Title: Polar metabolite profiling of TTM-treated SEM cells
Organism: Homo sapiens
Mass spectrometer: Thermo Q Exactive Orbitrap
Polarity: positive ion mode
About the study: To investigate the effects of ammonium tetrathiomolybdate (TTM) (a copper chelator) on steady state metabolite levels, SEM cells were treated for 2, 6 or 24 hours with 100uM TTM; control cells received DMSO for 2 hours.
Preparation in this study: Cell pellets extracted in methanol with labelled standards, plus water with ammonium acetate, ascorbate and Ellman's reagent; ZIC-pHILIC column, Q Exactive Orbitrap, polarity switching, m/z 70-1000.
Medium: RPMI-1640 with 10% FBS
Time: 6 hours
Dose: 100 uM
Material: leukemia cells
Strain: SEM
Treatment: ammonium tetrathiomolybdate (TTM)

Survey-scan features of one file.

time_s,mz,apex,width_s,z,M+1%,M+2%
6,128.144,3.9e5,15,-,-,-
6,124.113,1.7e5,11,-,-,-
6,112.112,1.4e5,15,-,-,-
7,126.128,3.0e5,11,-,-,-
37,194.998,1.1e5,72,-,-,-
48,193.003,2.7e5,72,-,-,-
49,112.087,2.3e5,10,-,-,-
49,73.076,2.2e5,7,-,-,-
51,98.072,5.7e5,5,-,-,-
51,85.076,3.8e5,5,-,-,-
51,103.087,1.4e5,6,-,-,-
53,238.200,5.1e5,82,-,-,-
53,207.018,3.9e5,77,-,-,-
60,199.181,5.1e5,59,1,13,-
60,214.984,1.3e5,65,-,-,-
63,209.014,1.5e5,72,-,-,-
71,156.991,9.5e4,71,-,-,-
73,367.095,1.4e5,64,-,-,-
82,812.545,7.4e5,13,1,50,-
82,884.546,7.3e5,8,-,-,-
82,885.550,6.7e5,10,1,54,-
82,959.400,4.6e5,8,1,66,-
82,816.577,4.0e5,13,1,47,79
82,625.520,3.9e5,14,-,-,-
82,842.590,3.3e5,9,-,-,-
82,946.404,2.9e5,7,-,-,-
82,863.566,2.6e5,6,-,-,-
82,596.574,2.6e5,6,-,-,-
82,810.531,2.5e5,13,-,-,-
83,654.333,9.6e5,15,1,43,-
83,887.566,9.3e5,9,1,39,-
83,882.605,9.1e5,13,1,43,-
83,629.552,9.0e5,12,1,41,-
83,943.421,8.4e5,12,1,45,-
83,520.510,7.6e5,7,1,24,-
83,777.560,7.4e5,26,-,-,-
83,902.396,7.4e5,13,1,57,-
83,918.373,7.4e5,6,1,60,-
83,814.562,6.3e5,7,1,49,-
83,674.288,6.2e5,14,1,58,-
83,878.571,6.0e5,14,1,74,-
83,605.552,5.4e5,24,1,57,-
83,930.427,5.2e5,7,1,51,-
83,101.071,5.0e5,5,-,-,-
83,889.580,4.9e5,6,1,49,-
83,663.455,4.8e5,21,-,-,-
83,577.520,4.5e5,23,-,-,-
83,339.290,4.0e5,15,-,-,-
83,928.593,3.7e5,12,1,47,-
83,774.544,3.6e5,23,1,50,-
83,864.577,3.4e5,14,-,-,-
83,865.581,3.2e5,10,1,84,-
83,449.339,2.7e5,7,-,-,-
84,771.573,1.0e6,29,-,-,-
84,732.341,7.9e5,10,1,40,-
84,902.578,6.5e5,13,1,72,-
84,603.536,6.5e5,8,1,49,-
84,799.605,6.4e5,26,-,-,-
84,852.555,6.1e5,10,-,-,-
84,740.524,5.6e5,23,1,49,-
84,820.585,5.4e5,17,1,51,-
84,779.542,5.3e5,9,-,-,-
84,682.364,4.9e5,12,-,-,-
84,758.223,4.3e5,18,1,76,39
84,755.543,4.3e5,14,-,-,-
84,802.632,4.2e5,32,-,-,-
84,864.641,4.2e5,29,-,-,-
84,702.214,4.1e5,10,1,51,-
84,885.370,4.0e5,10,-,-,-
84,89.841,3.9e5,21,-,-,-
84,691.315,3.8e5,9,-,-,-
84,637.307,3.8e5,10,-,-,-
84,719.346,3.8e5,9,-,-,-
84,866.638,3.7e5,29,-,-,-
84,90.065,3.6e5,20,-,-,-
84,765.563,2.8e5,10,-,-,-
84,92.508,2.7e5,20,-,-,-
84,901.348,2.6e5,15,1,86,-
84,738.508,2.5e5,9,-,-,-
84,748.337,2.5e5,10,-,-,-
84,629.196,2.5e5,10,-,-,-
84,672.272,2.5e5,6,-,-,-
84,826.633,2.4e5,14,-,-,-
84,90.290,2.3e5,14,-,-,-
84,86.950,2.2e5,14,-,-,-
84,90.176,1.7e5,16,-,-,-
85,839.636,9.0e5,26,-,-,-
85,742.540,8.9e5,28,-,-,-
85,820.622,8.2e5,28,-,-,-
85,793.593,7.9e5,21,-,-,-
85,760.514,6.0e5,26,-,-,-
85,824.618,4.4e5,12,-,-,-
85,676.304,4.3e5,14,-,-,-
85,351.244,3.6e5,7,-,-,-
85,86.952,3.3e5,18,-,-,-
85,628.195,3.2e5,13,-,-,-
85,691.547,3.1e5,25,-,-,-
85,776.233,3.0e5,10,-,-,-
85,738.543,3.0e5,13,-,-,-
85,554.177,2.9e5,12,-,-,-
85,931.613,2.6e5,7,-,-,-
85,570.459,2.3e5,23,-,-,-
85,89.952,2.2e5,15,-,-,-
85,728.605,2.0e5,9,-,-,-
86,706.593,9.6e5,35,-,-,-
86,684.204,6.4e5,13,1,54,45
86,256.851,4.8e5,24,3,44,-
86,92.509,3.3e5,16,-,-,-
86,692.523,3.1e5,22,-,-,-
86,482.406,3.0e5,29,-,-,-
86,786.540,2.4e5,10,-,-,-
88,384.773,9.2e5,17,-,-,-
88,767.579,7.3e5,22,-,-,-
88,561.391,5.4e5,20,1,38,-
88,539.524,4.8e5,12,-,-,-
88,87.176,4.8e5,23,-,-,-
88,577.386,4.4e5,22,-,-,-
88,436.343,4.3e5,12,-,-,-
88,610.185,3.5e5,10,-,-,-
88,728.524,3.4e5,15,-,-,-
88,371.102,3.3e5,18,-,-,-
88,78.286,3.1e5,25,-,-,-
88,89.954,3.0e5,16,-,-,-
88,690.508,3.0e5,13,-,-,-
88,740.560,2.4e5,16,-,-,-
88,650.441,2.3e5,9,-,-,-
88,78.504,2.3e5,10,-,-,-
88,82.952,2.1e5,24,-,-,-
88,79.841,1.8e5,16,-,-,-
88,82.954,1.8e5,21,-,-,-
88,89.730,1.7e5,6,-,-,-
89,731.607,1.0e6,38,1,40,-
89,692.559,7.8e5,26,-,-,-
89,755.578,7.2e5,51,-,-,-
89,797.589,6.3e5,17,-,-,-
89,678.508,6.1e5,23,-,-,-
89,90.066,5.9e5,25,-,-,-
89,742.576,5.7e5,23,1,46,-
89,861.621,5.7e5,15,-,-,-
89,89.842,5.6e5,20,-,-,-
89,728.560,5.6e5,47,1,46,-
89,846.669,5.5e5,63,1,56,-
89,680.481,5.5e5,18,1,66,-
89,818.606,4.8e5,17,1,58,-
89,87.735,4.6e5,28,-,-,-
89,503.338,3.5e5,15,-,-,-
89,764.560,3.4e5,20,-,-,-
89,89.619,3.2e5,17,-,-,-
89,853.558,3.1e5,9,-,-,-
89,87.621,3.1e5,23,-,-,-
89,782.604,3.0e5,35,-,-,-
89,92.733,3.0e5,18,-,-,-
89,682.563,3.0e5,17,-,-,-
89,312.327,2.7e5,13,-,-,-
89,84.732,2.4e5,16,-,-,-
89,89.617,2.3e5,17,-,-,-
89,82.956,2.2e5,29,-,-,-
89,556.443,2.1e5,11,-,-,-
89,519.334,2.1e5,8,-,-,-
89,92.621,1.9e5,10,-,-,-
89,84.731,1.8e5,24,-,-,-
89,87.063,1.8e5,8,-,-,-
89,82.728,1.7e5,8,-,-,-
90,81.393,1.0e6,23,-,-,-
90,87.624,1.0e6,33,-,-,-
90,84.619,9.2e5,26,-,-,-
90,449.350,9.1e5,25,-,-,-
90,457.305,9.1e5,21,-,-,-
90,840.650,8.7e5,28,1,40,-
90,771.610,8.6e5,26,-,-,-
90,720.553,8.5e5,23,1,55,-
90,702.542,8.5e5,60,-,-,-
90,690.544,8.2e5,20,-,-,-
90,78.175,8.2e5,28,-,-,-
90,754.538,8.1e5,18,-,-,-
90,84.284,7.9e5,22,-,-,-
90,87.510,7.8e5,28,-,-,-
90,689.560,7.1e5,25,-,-,-
90,821.625,6.2e5,20,-,-,-
90,778.539,6.2e5,14,-,-,-
90,81.506,5.9e5,24,-,-,-
90,822.637,5.8e5,25,1,48,-
90,664.529,5.6e5,17,-,-,-
90,84.397,5.1e5,20,-,-,-
90,78.173,5.1e5,33,-,-,-
90,780.590,5.0e5,30,-,-,-
90,369.352,4.7e5,18,-,-,-
90,822.601,4.5e5,14,1,55,-
90,842.667,4.5e5,35,1,49,-
90,81.505,4.4e5,23,-,-,-
90,429.290,4.2e5,21,-,-,-
90,84.395,3.9e5,21,-,-,-
90,743.543,3.9e5,26,-,-,-
90,828.553,3.8e5,20,1,70,-
90,125.000,3.7e5,25,-,-,-
90,388.213,3.6e5,28,-,-,-
90,664.459,3.5e5,22,-,-,-
90,526.433,3.2e5,13,-,-,-
90,87.174,3.1e5,23,-,-,-
90,90.178,3.1e5,20,-,-,-
90,443.306,3.0e5,22,-,-,-
90,87.734,2.8e5,36,-,-,-
90,593.381,2.7e5,11,-,-,-
90,468.391,2.7e5,38,-,-,-
90,462.363,2.7e5,196,-,-,-
90,785.654,2.7e5,38,-,-,-
90,223.064,2.7e5,8,-,-,-
90,545.397,2.6e5,8,-,-,-
90,415.275,2.4e5,15,-,-,-
90,78.285,2.4e5,30,-,-,-
90,81.617,1.9e5,9,-,-,-
90,79.840,1.7e5,16,-,-,-
90,85.842,1.5e5,9,-,-,-
91,716.524,6.9e5,24,1,51,-
91,776.585,3.9e5,7,-,-,-
91,473.266,3.2e5,35,-,-,-
91,868.653,2.8e5,33,-,-,-
91,825.621,2.2e5,12,-,-,-
92,719.543,9.0e5,30,-,-,-
92,801.622,7.2e5,28,-,-,-
92,679.512,3.3e5,11,-,-,-
92,532.305,3.0e5,23,-,-,-
93,541.119,8.4e5,33,1,29,-
93,316.127,5.7e5,26,-,-,-
93,530.290,4.8e5,26,-,-,-
93,411.286,3.3e5,24,-,-,-
93,450.353,3.1e5,16,-,-,-
93,484.068,3.1e5,30,-,-,-
93,446.994,2.5e5,26,-,-,-
93,380.192,2.4e5,23,-,-,-
93,357.216,1.7e5,11,-,-,-
94,243.183,6.4e5,29,-,-,-
94,343.155,5.0e5,23,-,-,-
94,401.208,3.5e5,22,-,-,-
94,466.177,3.5e5,21,-,-,-
94,729.593,3.5e5,24,-,-,-
94,717.592,3.0e5,35,-,-,-
94,207.175,2.8e5,9,-,-,-
94,676.455,2.8e5,13,-,-,-
96,118.065,7.0e5,26,-,-,-
96,352.161,5.8e5,21,-,-,-
96,361.185,5.2e5,28,-,-,-
96,693.563,2.7e5,29,-,-,-
96,476.006,2.6e5,29,-,-,-
96,677.556,2.5e5,25,-,-,-
96,712.528,2.3e5,15,-,-,-
97,253.180,6.8e5,25,-,-,-
97,445.247,4.2e5,28,-,-,-
97,105.034,4.1e5,28,-,-,-
97,470.070,2.7e5,29,-,-,-
97,452.396,2.6e5,21,-,-,-
97,508.305,2.6e5,25,-,-,-
97,314.233,2.4e5,6,-,-,-
97,368.265,2.3e5,32,-,-,-
97,393.188,2.0e5,22,-,-,-
97,90.290,1.7e5,6,-,-,-
98,730.576,8.1e5,61,-,-,-
98,195.102,4.6e5,26,-,-,-
98,369.239,3.9e5,22,-,-,-
98,443.041,3.6e5,26,-,-,-
98,502.294,3.5e5,30,-,-,-
98,817.653,3.4e5,29,-,-,-
98,286.202,2.5e5,29,-,-,-
98,316.212,2.3e5,25,-,-,-
98,277.201,2.0e5,7,-,-,-
98,318.192,1.9e5,23,-,-,-
98,168.139,1.7e5,6,-,-,-
98,297.170,1.4e5,10,-,-,-
99,811.670,4.9e5,28,-,-,-
99,237.149,4.8e5,24,-,-,-
99,502.042,4.3e5,29,-,-,-
99,648.630,4.1e5,54,1,50,-
99,356.244,3.8e5,22,-,-,-
99,153.091,3.3e5,33,-,-,-
99,87.622,3.2e5,60,-,-,-
99,436.320,3.1e5,25,-,-,-
99,179.107,2.5e5,33,-,-,-
99,482.326,2.5e5,35,-,-,-
99,326.254,2.3e5,35,-,-,-
99,776.612,2.3e5,11,-,-,-
99,291.254,1.9e5,22,-,-,-
99,450.308,1.8e5,8,-,-,-
99,101.060,1.7e5,52,-,-,-
100,814.689,8.4e5,61,1,61,20
100,384.296,4.6e5,18,-,-,-
100,253.144,4.1e5,18,-,-,-
100,293.196,3.0e5,31,-,-,-
100,125.096,2.5e5,29,-,-,-
100,284.186,2.5e5,22,-,-,-
100,193.003,2.1e5,92,-,-,-
100,700.527,1.6e5,9,-,-,-
100,300.218,1.6e5,13,-,-,-
101,522.357,1.0e6,31,1,30,-
101,787.668,3.9e5,62,-,-,-
101,205.159,3.8e5,29,-,-,-
101,786.663,2.4e5,10,-,-,-
101,394.354,2.1e5,48,-,-,-
101,408.369,1.6e5,15,-,-,-
101,354.286,1.5e5,23,-,-,-
103,309.228,9.7e5,28,-,-,-
103,395.293,6.3e5,30,-,-,-
103,285.170,3.7e5,28,-,-,-
103,480.310,2.4e5,35,-,-,-
103,209.154,2.3e5,33,-,-,-
103,197.118,2.3e5,22,-,-,-
103,260.165,2.1e5,26,-,-,-
103,283.155,2.1e5,23,-,-,-
103,509.324,1.5e5,9,-,-,-
104,266.176,5.1e5,29,-,-,-
104,731.579,3.4e5,62,-,-,-
104,279.181,2.5e5,36,-,-,-
104,255.160,2.1e5,28,-,-,-
104,544.342,1.8e5,12,-,-,-
105,800.652,3.1e5,30,-,-,-
105,756.588,2.9e5,36,-,-,-
105,758.601,2.4e5,16,-,-,-
105,784.664,1.9e5,28,-,-,-
105,740.560,1.8e5,6,-,-,-
105,802.670,1.6e5,10,-,-,-
106,373.177,6.8e5,28,-,-,-
106,239.128,4.7e5,25,-,-,-
106,270.179,2.8e5,23,-,-,-
106,286.249,2.7e5,65,-,-,-
106,313.144,2.4e5,160,-,-,-
106,542.122,2.2e5,18,-,-,-
106,193.159,2.2e5,16,-,-,-
106,843.667,2.1e5,23,-,-,-
106,346.223,2.1e5,17,-,-,-
106,181.086,2.0e5,27,-,-,-
106,169.086,1.4e5,17,-,-,-
106,781.595,1.4e5,28,-,-,-
106,235.170,1.4e5,8,-,-,-
107,267.160,5.3e5,28,-,-,-
107,475.014,3.9e5,29,-,-,-
107,229.200,3.2e5,74,-,-,-
107,327.228,2.8e5,25,-,-,-
107,123.081,2.6e5,48,-,-,-
107,494.326,2.2e5,22,-,-,-
107,113.060,1.8e5,28,-,-,-
107,183.102,1.3e5,57,-,-,-
108,436.343,1.5e5,24,-,-,-
108,192.139,1.3e5,5,-,-,-
109,295.212,4.1e5,51,-,-,-
109,370.281,2.0e5,28,-,-,-
109,269.139,1.8e5,14,-,-,-
111,181.123,3.5e5,24,-,-,-
111,776.612,2.4e5,15,-,-,-
111,330.228,2.0e5,22,-,-,-
111,468.976,1.8e5,10,-,-,-
111,159.150,1.5e5,16,-,-,-
111,273.254,1.4e5,15,-,-,-
111,466.331,1.3e5,6,-,-,-
112,520.335,2.3e5,24,-,-,-
113,501.117,1.9e5,17,-,-,-
113,211.170,1.7e5,36,-,-,-
113,378.266,1.4e5,9,-,-,-
114,252.189,2.4e5,39,-,-,-
114,239.165,2.3e5,28,-,-,-
114,358.369,2.3e5,56,-,-,-
114,265.082,2.2e5,27,-,-,-
114,272.186,1.8e5,88,-,-,-
114,228.160,1.6e5,44,-,-,-
114,269.211,1.5e5,8,-,-,-
114,249.149,1.5e5,9,-,-,-
114,487.101,1.5e5,6,-,-,-
114,870.696,1.4e5,13,-,-,-
115,313.177,1.6e5,59,-,-,-
115,267.180,1.5e5,17,-,-,-
115,117.091,1.3e5,22,-,-,-
115,209.014,1.3e5,8,-,-,-
116,343.223,3.6e5,18,-,-,-
116,378.988,2.7e5,13,-,-,-
116,185.165,1.7e5,52,-,-,-
116,354.249,1.4e5,17,-,-,-
118,176.071,9.5e5,24,-,-,-
118,432.281,3.5e5,25,-,-,-
118,356.015,2.1e5,21,-,-,-
118,175.124,1.5e5,66,-,-,-
118,431.386,1.5e5,49,-,-,-
118,254.176,1.5e5,23,-,-,-
118,367.181,1.2e5,13,-,-,-
119,266.076,4.1e5,21,-,-,-
119,290.270,3.2e5,69,-,-,-
119,476.308,2.5e5,28,-,-,-
119,109.102,2.3e5,76,-,-,-
119,473.085,2.2e5,14,-,-,-
119,603.536,1.6e5,23,-,-,-
120,309.127,3.5e5,21,-,-,-
120,163.133,2.0e5,32,-,-,-
120,114.038,1.6e5,8,-,-,-
120,90.092,1.3e5,12,-,-,-
121,250.063,2.7e5,17,-,-,-
121,281.196,1.8e5,17,-,-,-
121,136.022,1.4e5,50,-,-,-
122,237.170,4.1e5,55,-,-,-
122,302.244,4.0e5,17,-,-,-
122,343.296,3.6e5,29,-,-,-
122,101.071,2.7e5,7,-,-,-
122,216.196,1.8e5,13,-,-,-
122,408.369,1.3e5,21,-,-,-
